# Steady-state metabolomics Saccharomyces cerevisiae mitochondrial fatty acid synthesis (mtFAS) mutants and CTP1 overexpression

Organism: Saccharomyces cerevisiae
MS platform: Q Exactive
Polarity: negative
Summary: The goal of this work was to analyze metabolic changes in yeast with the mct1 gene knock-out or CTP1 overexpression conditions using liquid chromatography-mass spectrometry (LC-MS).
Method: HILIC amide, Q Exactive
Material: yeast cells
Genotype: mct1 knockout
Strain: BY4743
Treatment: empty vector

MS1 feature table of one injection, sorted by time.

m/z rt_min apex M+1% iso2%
322.114 8.82 3.2e6 - -
427.111 8.82 3.1e6 - -
114.020 8.84 2.9e6 - -
238.093 8.84 5.6e6 - -
146.083 8.86 7.4e6 - -
354.086 8.86 5.3e6 15 -
466.174 8.86 3.6e6 - -
128.036 8.87 1.9e7 - -
292.167 8.87 3.4e6 - -
174.052 8.87 5.1e6 8 -
106.041 8.87 4.0e6 - -
379.172 8.89 8.5e6 - -
115.004 8.90 6.4e6 - -
272.077 8.91 3.8e6 - -
113.036 8.91 3.9e6 - -
117.020 8.92 6.8e6 - -
165.041 8.93 4.8e6 - -
143.046 8.93 4.6e6 - -
116.074 8.93 4.6e6 - -
255.110 8.94 1.0e7 13 -
130.092 8.94 8.5e6 - -
83.014 8.95 3.6e6 - -
106.041 8.97 3.3e6 - -
130.092 8.98 5.6e6 - -
83.014 8.98 3.2e6 - -
339.096 8.98 1.3e7 13 32
352.064 8.98 7.1e6 15 11
106.041 9.01 3.9e6 - -
85.030 9.01 1.8e7 - -
73.029 9.02 1.9e7 - -
83.014 9.02 3.2e6 - -
106.041 9.05 2.8e6 - -
99.009 9.06 6.6e6 6 -
114.056 9.07 3.2e6 - -
125.025 9.07 4.6e6 - -
87.009 9.08 1.0e7 - -
106.041 9.08 6.1e6 - -
118.023 9.11 3.0e6 - -
85.030 9.13 1.5e7 - -
95.014 9.16 5.0e6 - -
85.030 9.17 1.4e7 - -
87.009 9.19 9.8e6 - -
95.014 9.21 4.6e6 - -
134.895 9.21 4.8e6 - -
298.093 9.21 3.6e6 - -
85.030 9.22 1.3e7 - -
336.067 9.22 1.1e7 - -
95.014 9.22 4.5e6 - -
361.089 9.25 1.2e7 - -
85.030 9.28 1.2e7 - -
95.014 9.29 4.2e6 - -
106.041 9.29 4.5e6 - -
89.028 9.30 3.1e6 - -
106.041 9.34 3.6e6 - -
95.014 9.35 4.1e6 - -
118.023 9.36 3.9e6 - -
85.030 9.38 1.3e7 - -
106.041 9.38 5.6e6 - -
99.009 9.41 7.8e6 - -
106.041 9.42 5.5e6 - -
87.009 9.42 7.5e6 - -
85.030 9.43 1.1e7 - -
73.032 9.43 3.7e6 - -
586.096 9.44 1.8e7 - -
95.014 9.44 3.4e6 - -
587.099 9.45 3.6e6 - -
128.036 9.46 3.7e6 - -
106.041 9.47 4.0e6 7 -
85.030 9.47 1.0e7 - -
134.895 9.47 6.8e6 - -
95.014 9.47 3.7e6 - -
71.014 9.48 1.8e7 - -
87.009 9.48 6.6e6 - -
128.036 9.49 4.1e6 - -
71.014 9.53 1.7e7 - -
85.030 9.54 8.2e6 - -
95.014 9.54 3.5e6 - -
106.041 9.55 8.1e6 - -
85.030 9.56 8.7e6 - -
71.014 9.57 1.7e7 - -
129.020 9.58 5.3e6 - -
131.035 9.59 5.4e6 - -
73.029 9.61 1.5e7 - -
188.057 9.62 8.8e6 9 -
116.929 9.65 5.5e6 - -
128.036 9.66 5.4e6 - -
85.030 9.67 9.6e6 - -
106.041 9.67 4.4e6 - -
119.035 9.68 8.5e6 - -
85.030 9.68 8.9e6 - -
88.043 9.70 9.0e6 - -
119.035 9.71 9.7e6 - -
282.065 9.72 1.1e7 - -
188.112 9.72 8.3e6 - -
241.094 9.72 3.1e6 - -
114.056 9.73 7.3e6 - -
178.057 9.74 3.1e6 - -
71.014 9.74 1.5e7 - -
106.041 9.74 1.1e7 - -
176.057 9.75 4.5e6 - -
